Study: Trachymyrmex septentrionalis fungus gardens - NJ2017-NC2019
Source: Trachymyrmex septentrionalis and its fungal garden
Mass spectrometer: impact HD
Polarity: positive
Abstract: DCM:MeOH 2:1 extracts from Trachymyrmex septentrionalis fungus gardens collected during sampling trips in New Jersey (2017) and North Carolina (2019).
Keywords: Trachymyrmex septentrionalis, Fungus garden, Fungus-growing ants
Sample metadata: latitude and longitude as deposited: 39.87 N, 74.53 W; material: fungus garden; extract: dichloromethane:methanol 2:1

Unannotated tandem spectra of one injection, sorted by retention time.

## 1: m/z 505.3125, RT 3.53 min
strong (>30%): 173.1120 159.0954 203.1250 145.0771 503.2964 505.3102 119.0600 189.1072 171.0964 487.3025 199.1307 175.1282 161.0747 187.1290

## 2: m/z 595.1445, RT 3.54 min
strong (>30%): 147.0212 287.0436
medium (5-30%): 309.1929 288.0488 119.0236 148.0249
weak (<5%): 555.2932 593.3217 184.0527 557.3063 291.0769 165.0321 592.3168

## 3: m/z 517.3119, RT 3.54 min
strong (>30%): 173.1127 517.3043 515.2972 159.0955 185.1137 203.1252 145.0783 187.1296 119.0590 191.1241 161.1108 171.0971 107.0587 217.1025

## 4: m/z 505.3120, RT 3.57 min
strong (>30%): 505.3108 159.0955 173.1117 503.2959 145.0774 189.1082 487.3028 187.1280 119.0591 217.1062 171.0967 147.0951 107.0577 157.0791

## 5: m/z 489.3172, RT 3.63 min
strong (>30%): 487.2953 489.3177 173.1118 159.0956 443.3085 469.2935 171.0952 119.0594 147.0931 175.1281 201.1088 217.1060 107.0576 133.0764

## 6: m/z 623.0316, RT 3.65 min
strong (>30%): 623.0325 540.0039 477.9860 558.0149
medium (5-30%): 393.9642 475.9904 455.9827 413.9713 415.9673 331.9449 541.0078 351.9531 289.9324 457.9791

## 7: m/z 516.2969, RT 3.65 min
strong (>30%): 208.0467 337.2441 473.3235 462.2625 125.9966
medium (5-30%): 187.1295 173.1125 159.0955 437.3011 233.1382 203.1257 463.2660 185.1132 161.0748

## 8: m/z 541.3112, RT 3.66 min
strong (>30%): 541.3108
medium (5-30%): 539.2895 147.9815 484.2473 413.2595 229.1259
weak (<5%): 485.2438 502.2557 414.2633 538.2936 499.2991 503.2654 431.2713 395.2474

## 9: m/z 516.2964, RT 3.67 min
strong (>30%): 208.0467 337.2436 462.2625 125.9967
medium (5-30%): 187.1290 173.1124 233.1382 203.1250 119.0593 213.1474 205.1414 147.0936 338.2471 473.3220

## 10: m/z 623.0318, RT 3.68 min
strong (>30%): 623.0318 540.0042 477.9856
medium (5-30%): 558.0157 393.9644 475.9902 455.9824 415.9659 413.9712 331.9440 541.0067 289.9321 351.9503
weak (<5%): 457.9792

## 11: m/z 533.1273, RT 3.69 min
strong (>30%): 287.0437
medium (5-30%): 288.0462 203.1615 531.3167 96.9987 159.0952 471.3045 173.1127 203.1252 175.1271 189.1078 499.3066 530.3143 119.0594

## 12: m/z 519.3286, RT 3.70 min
strong (>30%): 519.3283 203.1246 233.1381 187.1292 173.1121
medium (5-30%): 119.0596 205.1412 185.1137 517.3125 159.0957 147.9808 175.1280 215.1252 267.1448

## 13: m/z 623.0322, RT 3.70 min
strong (>30%): 623.0321 540.0043 477.9854
medium (5-30%): 558.0155 393.9635 475.9892 455.9834 413.9726 415.9674 331.9443 541.0054 351.9513 289.9319 457.9781

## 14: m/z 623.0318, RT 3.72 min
strong (>30%): 623.0319 540.0047 477.9859 558.0143
medium (5-30%): 475.9899 393.9627 455.9834 413.9705 415.9666 541.0065 331.9444 351.9520 333.9404 289.9311

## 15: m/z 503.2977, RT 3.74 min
strong (>30%): 501.3171 173.1124
medium (5-30%): 503.2989 203.1257 159.0945 133.0768 185.1131 187.1294 175.1292 119.0598 161.1116 145.0780 147.0942 233.1387

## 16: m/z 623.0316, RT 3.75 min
strong (>30%): 623.0321 540.0045 477.9857
medium (5-30%): 558.0154 393.9638 475.9897 455.9835 413.9710 415.9677 331.9434 541.0081 351.9522 289.9318
weak (<5%): 457.9792

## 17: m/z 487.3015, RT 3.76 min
strong (>30%): 485.2850 159.0939 145.0775 471.3064 469.3251 187.1294 173.1121 231.1215 133.0768 171.0961 203.1258 147.0945 157.0777 453.2968

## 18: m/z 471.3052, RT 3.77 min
strong (>30%): 471.3061 173.1130
medium (5-30%): 217.1060 119.0595 159.0944 171.0964 161.0741 147.0941 175.0923 145.0776 453.2971 133.0766 157.0784 213.1113

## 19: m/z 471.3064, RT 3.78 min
strong (>30%): 471.3065
medium (5-30%): 173.1118 133.0770 159.0953 217.1050 107.0578 119.0600 145.0787 453.2961 161.0745 157.0792 185.1144 189.1080 135.0560

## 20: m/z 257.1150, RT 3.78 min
strong (>30%): 241.0832 229.1176 242.0901 213.0851 200.0751 213.0482 227.0678 199.0702 186.0962 214.0934 228.0722 201.1227 169.0673 185.0880

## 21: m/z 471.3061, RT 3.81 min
strong (>30%): 471.3077 469.2884 185.1125
medium (5-30%): 173.1124 159.0956 145.0785 133.0764 147.0939 175.0914 157.0792 171.0954 161.1108 187.1296 119.0597

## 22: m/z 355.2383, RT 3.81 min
strong (>30%): 355.2364
medium (5-30%): 95.0572 353.2220 173.1119 121.0760 105.0407 147.0956 145.0783 198.1271 161.0731 353.1855 163.0909 107.0581 137.0699

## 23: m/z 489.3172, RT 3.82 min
strong (>30%): 487.3017 469.2897 187.1295 145.0777 173.1127 133.0770 159.0957 185.1127 171.0965 161.1105 147.0935 489.3161 157.0789 471.3042

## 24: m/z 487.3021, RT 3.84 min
strong (>30%): 487.3014
medium (5-30%): 145.0783 173.1128 451.2809 159.0950 171.0964 203.1248 119.0593 133.0769 433.2676 147.0935 469.2899 471.3064 189.1082

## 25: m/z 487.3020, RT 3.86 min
strong (>30%): 487.3031 119.0597
medium (5-30%): 451.2791 173.1121 159.0947 185.1128 469.2899 147.0935 145.0771 203.1251 187.1294 161.1111 471.3054 231.1241

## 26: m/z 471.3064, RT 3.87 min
strong (>30%): 471.3052 173.1121 157.0783 113.0332 145.0777 159.0951 469.2870 455.3121 119.0587 201.1095 171.0963 161.0759 147.0937 107.0573

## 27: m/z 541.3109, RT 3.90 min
strong (>30%): 541.3122 539.2936
medium (5-30%): 497.3221 538.2467 498.3242 525.2840
weak (<5%): 538.3342 259.1160 184.0526 133.0769 525.2534 171.0951 479.2382 159.0958

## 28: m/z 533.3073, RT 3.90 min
strong (>30%): 533.3074 531.3187 531.2966 531.3577 173.1121 469.2919
medium (5-30%): 187.1275 217.1060 119.0590 513.2839 281.1259 133.0769 233.1382 451.2816

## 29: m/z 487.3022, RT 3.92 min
strong (>30%): 487.3023 173.1123 451.2801 187.1295 433.2679
medium (5-30%): 203.1251 159.0948 147.0936 171.0971 119.0590 145.0769 133.0770 469.2920 107.0585

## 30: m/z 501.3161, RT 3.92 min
strong (>30%): 501.3169 173.1116 499.2988 187.1292 483.3073 185.1131
medium (5-30%): 203.1258 159.0946 175.1290 171.0960 145.0786 457.2901 147.0944 191.1241

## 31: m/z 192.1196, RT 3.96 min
strong (>30%): 119.0234 91.0243
medium (5-30%): 109.0370 105.0391 92.0270 120.0297
weak (<5%): 65.0047 192.1191 81.0384 135.0220

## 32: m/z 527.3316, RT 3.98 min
strong (>30%): 527.3323
medium (5-30%): 525.3129
weak (<5%): 483.3395 149.0725 524.2969 131.0610 133.0762 184.0510 471.2645 145.0792 109.0379 159.0972 95.0561 465.2522

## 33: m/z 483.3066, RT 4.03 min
strong (>30%): 173.1122 233.1383 145.0781 159.0954 187.1289 231.1240 185.1122 483.3051 161.1115 171.0957 147.0936 119.0596 385.2641 203.1256

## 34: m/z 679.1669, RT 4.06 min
strong (>30%): 147.0211
medium (5-30%): 287.0439 148.0249 119.0235
weak (<5%): 288.0470 231.0492 127.0139

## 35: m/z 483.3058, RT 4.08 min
strong (>30%): 233.1383 173.1120 159.0937 133.0763 161.1112 119.0597 203.1241 145.0783 171.0956 465.2958 185.1137 215.1267 175.1286 147.0936

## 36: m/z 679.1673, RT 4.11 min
strong (>30%): 147.0212
medium (5-30%): 287.0432 148.0247 119.0232
weak (<5%): 288.0472

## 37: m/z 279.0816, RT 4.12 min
strong (>30%): 201.0287 279.0811 219.0411
medium (5-30%): 202.0316 173.0310 220.0452
weak (<5%): 183.0179 171.0129 174.0329 129.0468

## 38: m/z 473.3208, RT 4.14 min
strong (>30%): 454.3641 173.1122 145.0783 147.0934 135.0926 121.0750 133.0771 149.0733 159.0955 185.1146 187.1282 436.3551 157.0792 457.3257

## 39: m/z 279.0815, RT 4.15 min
strong (>30%): 201.0282 279.0813 219.0398
medium (5-30%): 95.0555 277.2036 202.0326 93.0405 107.0582 220.0397 81.0392 133.0766 173.0314 91.0255 161.0745

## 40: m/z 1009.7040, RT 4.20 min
strong (>30%): 469.3275 451.3166 470.3303
medium (5-30%): 405.3090 487.3376 452.3202 433.3055 503.3336 423.3211 187.1293 249.1330 205.1410 505.3460 201.1459

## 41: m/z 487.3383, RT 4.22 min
strong (>30%): 187.1287 173.1115 175.1277 161.1109 133.0772 201.1463 159.0955 119.0588 121.0752 145.0782 487.3366 185.1127 147.0941 199.1310

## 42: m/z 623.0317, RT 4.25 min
strong (>30%): 623.0322 540.0042 477.9868
medium (5-30%): 558.0152 393.9651 475.9912 455.9814 413.9725 415.9668 541.0077 331.9446 351.9520 289.9314 457.9790

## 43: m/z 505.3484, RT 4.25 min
strong (>30%): 503.3322 267.1468 175.1281 187.1290 203.1246 159.0948 133.0773 199.1299 145.0788 457.3277 173.1116 201.1452 107.0578 185.1137

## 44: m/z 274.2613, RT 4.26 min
strong (>30%): 274.2615
medium (5-30%): 256.2509 88.0452 106.0593 102.0638
weak (<5%): 230.2323 105.0420 70.0314 212.2215 159.0992 257.2604 91.0243 135.0940 117.0411

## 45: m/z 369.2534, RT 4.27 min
strong (>30%): 369.2532
medium (5-30%): 367.2375
weak (<5%): 81.0380 109.0751 121.0749 335.2075 133.0784 159.0961 95.0560 140.1163 119.0603 145.0783 105.0425 135.0907

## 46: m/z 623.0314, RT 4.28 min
strong (>30%): 623.0325 540.0038
medium (5-30%): 558.0153 477.9847 393.9636 455.9826 475.9896 413.9709 331.9457 415.9666 541.0062 457.9801 289.9324
weak (<5%): 351.9520

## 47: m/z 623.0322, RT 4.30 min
strong (>30%): 623.0317 540.0045 477.9859
medium (5-30%): 558.0151 475.9896 393.9645 455.9836 413.9713 415.9674 541.0078 331.9442 351.9512 457.9773 289.9318

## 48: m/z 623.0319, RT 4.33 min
strong (>30%): 623.0322 540.0044 477.9856
medium (5-30%): 558.0148 393.9641 455.9826 475.9906 413.9716 331.9440 541.0062 415.9670 351.9506 289.9315 457.9789

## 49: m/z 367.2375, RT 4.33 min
strong (>30%): 367.2381 365.2224
medium (5-30%): 365.1895 177.1082 97.0351 184.0528 133.0737 125.0334 135.0556 95.0561 213.1480 137.1091 169.0799 173.0326

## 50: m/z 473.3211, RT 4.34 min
strong (>30%): 473.3218 471.3417 147.0934 187.1297 133.0768 471.2994 159.0961 119.0600
medium (5-30%): 173.1116 189.1436 171.0952 145.0783 185.1141 203.1257

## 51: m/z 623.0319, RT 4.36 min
strong (>30%): 623.0315 540.0038 477.9850
medium (5-30%): 558.0148 475.9893 393.9644 455.9828 415.9675 413.9717 541.0071 331.9433 351.9520 289.9316
weak (<5%): 457.9796

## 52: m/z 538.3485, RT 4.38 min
strong (>30%): 184.0542
medium (5-30%): 104.0793 520.3369 185.0576
weak (<5%): 124.9743 521.3384 86.0658 536.3316 502.3257

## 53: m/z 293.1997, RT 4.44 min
strong (>30%): 95.0566 91.0245 93.0402 95.0195 107.0219 163.0908 119.0596 293.1985 151.0888 145.0781 137.0716
medium (5-30%): 81.0391 111.0538 149.0723

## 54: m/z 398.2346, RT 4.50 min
strong (>30%): 398.2359
medium (5-30%): 135.0564 149.0720 365.2181
weak (<5%): 109.0740 147.0946 133.0781 257.1354 131.0589 171.0962 161.0756 205.0675 211.1320 121.0368

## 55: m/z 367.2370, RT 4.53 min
strong (>30%): 367.2371
medium (5-30%): 365.2228 207.0120
weak (<5%): 109.0738 177.1090 163.0894 161.0778 169.0805 247.0371 149.0733 333.1897 195.0822 111.0545 207.0808

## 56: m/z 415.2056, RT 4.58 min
strong (>30%): 119.0595
medium (5-30%): 107.0576 135.0563 120.0627 91.0237
weak (<5%): 184.0532 133.0412 133.0772 81.0396 163.1264 84.9976 117.0446 121.0767 145.0785

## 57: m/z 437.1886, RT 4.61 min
strong (>30%): 437.1901
medium (5-30%): 171.0959 147.0932 145.0784 133.0748 184.0524 107.0578 189.1434 435.2579 177.1453 161.1114 119.0598 81.0380 203.1234

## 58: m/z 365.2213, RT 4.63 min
strong (>30%): 365.2218
medium (5-30%): 237.0930 363.2073 221.0991 147.0946 93.0405 95.0202 95.0573 133.0737 145.0777 159.0939 209.0957 293.2004 79.0225

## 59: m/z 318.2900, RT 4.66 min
strong (>30%): 282.2670 300.2781 270.2669 264.2543
medium (5-30%): 252.2540 283.2722 254.2690 318.2896 95.0562 301.2801 97.0733 93.0396 256.2478 60.0112

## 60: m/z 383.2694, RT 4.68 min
strong (>30%): 383.2691
medium (5-30%): 381.2543
weak (<5%): 381.2132 221.0976 269.0669 159.0936 95.0585 191.0144 195.0795 91.0266 318.1143 193.1042 153.0721 287.0808

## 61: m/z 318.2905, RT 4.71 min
strong (>30%): 282.2659 300.2791 270.2681
medium (5-30%): 264.2556 252.2553 318.2878 254.2708 83.0541 107.0582 286.1690 271.2740 121.0769 93.0403 95.0558

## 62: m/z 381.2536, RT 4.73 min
strong (>30%): 381.2534
weak (<5%): 379.1994 379.2775 209.0974 161.1102 281.1579 135.0888 351.2461 307.1390 95.0581 205.1046 133.0743 159.0946 81.0402

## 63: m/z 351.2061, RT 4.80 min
strong (>30%): 349.2256
medium (5-30%): 131.0227 351.2054 349.1895 81.0388 133.0776 135.0961
weak (<5%): 109.0751 283.0924 137.0714 121.0366 195.0820 98.9466 189.1462

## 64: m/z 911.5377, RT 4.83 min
strong (>30%): 215.1108 313.2632 184.0540 911.5362 453.3540 85.0087
medium (5-30%): 314.2654 454.3576 216.1149 537.3869 909.5062 247.0789 879.5062 381.2534

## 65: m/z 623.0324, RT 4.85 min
strong (>30%): 623.0321 540.0048 477.9869
medium (5-30%): 558.0149 393.9648 475.9892 455.9838 413.9725 331.9460 415.9667 541.0043 351.9525 289.9315 457.9803

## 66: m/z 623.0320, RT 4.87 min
strong (>30%): 623.0324 540.0040 477.9861
medium (5-30%): 558.0145 393.9642 475.9908 455.9839 415.9651 413.9696 331.9441 541.0067 351.9531 289.9319 457.9778

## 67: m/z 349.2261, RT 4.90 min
strong (>30%): 349.2264
medium (5-30%): 347.2083 184.0541 95.0561 91.0257
weak (<5%): 83.0536 133.0767 124.9774 151.0914 151.0181 81.0022 149.0736 221.0964

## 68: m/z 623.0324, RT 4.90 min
strong (>30%): 623.0323 540.0043 477.9868 558.0146
medium (5-30%): 475.9907 393.9638 455.9841 413.9707 541.0067 415.9688 331.9444 457.9807 351.9514 289.9319

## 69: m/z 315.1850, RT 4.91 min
strong (>30%): 187.0932
medium (5-30%): 199.0937 315.1841 213.1121 188.0974 171.0599 131.0598 145.0415 147.0571 157.0429 227.1286 173.0759 209.1160 172.0648

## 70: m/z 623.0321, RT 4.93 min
strong (>30%): 623.0325 540.0046 477.9859
medium (5-30%): 558.0157 455.9832 475.9914 393.9635 413.9707 415.9675 541.0054 331.9453 351.9507
weak (<5%): 457.9815 478.9831

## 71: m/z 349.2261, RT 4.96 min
strong (>30%): 349.2260
medium (5-30%): 347.2097 184.0529 95.0550 121.0735 81.0388 69.0371 221.0998 105.0410
weak (<5%): 93.0417 119.0588 147.0953 161.1111 131.0600

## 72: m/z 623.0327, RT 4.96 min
strong (>30%): 623.0317 540.0047 477.9846
medium (5-30%): 558.0152 393.9634 475.9883 455.9831 413.9706 415.9658 541.0062 331.9439 351.9512 610.2413 457.9798

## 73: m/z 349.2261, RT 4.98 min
strong (>30%): 349.2250
medium (5-30%): 347.2095 184.0552 221.0994 119.0588 95.0562 135.0926 93.0413 121.0752 105.0410 107.0595
weak (<5%): 145.0768 159.0981 163.0940

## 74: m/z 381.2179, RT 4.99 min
strong (>30%): 379.2384 184.0531 221.0993
medium (5-30%): 381.2185 279.1448 124.9737 159.0538 159.0941 209.0960 171.0981 147.0947 263.1127 279.2123 347.2119

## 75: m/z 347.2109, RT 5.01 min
strong (>30%): 221.0981 347.2090 235.1139
medium (5-30%): 222.1046 107.0576 184.0548
weak (<5%): 105.0420 119.0589 175.1294 81.0385 163.0901 137.1083 71.0154 140.0826

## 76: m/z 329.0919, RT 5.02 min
strong (>30%): 314.0678
medium (5-30%): 329.0922 299.0428 315.0697 271.0468 313.0609 286.0707
weak (<5%): 285.0640 316.0768 243.0495 81.0381 300.0494 109.0731 123.0914

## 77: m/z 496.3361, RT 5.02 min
strong (>30%): 184.0540
medium (5-30%): 104.0792 496.3364 493.3210 185.0580 313.2630
weak (<5%): 478.3267 494.3215 124.9743 86.0664 258.0932 166.0414

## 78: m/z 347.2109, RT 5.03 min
strong (>30%): 347.2091 221.0986
medium (5-30%): 235.1151 124.9735 184.0562 105.0420 236.1202 133.0759 109.0734 222.1002 97.0748
weak (<5%): 98.9479 107.0568 95.0545

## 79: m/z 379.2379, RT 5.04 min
strong (>30%): 379.2368 184.0538
medium (5-30%): 377.2584 221.0989 124.9737 377.2198 279.1481 145.0770 137.0696 86.0661 335.1798 353.1879 225.0975 317.1692

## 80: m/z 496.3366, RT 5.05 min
strong (>30%): 184.0537
medium (5-30%): 104.0791 496.3381 493.3215 185.0573 124.9743 494.3306 313.2630
weak (<5%): 86.0665 478.3211 258.0994 479.3277 493.2707

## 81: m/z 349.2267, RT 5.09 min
strong (>30%): 349.2260
medium (5-30%): 347.2089 239.1078 95.0556 184.0568 107.0574 195.0817 147.0933
weak (<5%): 317.2021

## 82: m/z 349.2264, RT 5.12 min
strong (>30%): 349.2263
medium (5-30%): 347.2110 239.1098 135.0951 133.0800 209.1000 133.0427

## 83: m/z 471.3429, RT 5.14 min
strong (>30%): 471.3426
medium (5-30%): 189.1450 425.3370 235.1537 217.1423 175.1282 317.2016 135.0927 271.1933 119.0593 191.1603 201.1457 121.0754 187.1289

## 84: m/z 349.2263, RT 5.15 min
strong (>30%): 349.2265
medium (5-30%): 195.0824 95.0549 184.0550 347.2091 347.2497
weak (<5%): 302.1560 131.0605

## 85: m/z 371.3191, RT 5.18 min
strong (>30%): 268.2867 310.2993 292.2894
medium (5-30%): 97.0344 89.0044 371.3165 311.2993 97.0736 121.0768 107.0586 109.0742 95.0562 296.2846 293.2749

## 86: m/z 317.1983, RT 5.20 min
strong (>30%): 317.1974 225.1402
medium (5-30%): 119.0593 121.0756 133.0750 81.0386 91.0249 173.1121 159.0950 145.0770 147.0963 149.0737 135.0905 315.1534

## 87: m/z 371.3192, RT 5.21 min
strong (>30%): 310.2999 268.2869 292.2890
medium (5-30%): 97.0358 89.0046 311.2999 293.2879 269.2912 107.0580 296.2837 282.3033 371.3184 83.0540 135.0922

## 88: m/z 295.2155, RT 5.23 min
strong (>30%): 151.0887 165.1058 95.0204 133.0771 81.0024 107.0578 81.0388 93.0406 105.0420 147.0950 83.0180 79.0220 119.0590 277.2032

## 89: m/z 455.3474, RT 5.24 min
strong (>30%): 439.3537 189.1442 175.1268 121.0748 135.0923 161.1098 133.0773 235.1529 203.1615 147.0935 119.0594 107.0579 455.3464 109.0749

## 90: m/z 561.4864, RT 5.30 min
strong (>30%): 561.4861
medium (5-30%): 405.3653 543.4726 95.0558 307.2534 109.0726 428.3317 159.0941 321.2695 433.3976 419.3854 559.3185 544.4795 559.3654

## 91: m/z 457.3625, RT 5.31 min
strong (>30%): 457.3629
medium (5-30%): 439.3521 135.0923 175.1280 303.2196 95.0567 455.3460 121.0754 107.0578 189.1444 147.0942 133.0771 203.1605 161.1111
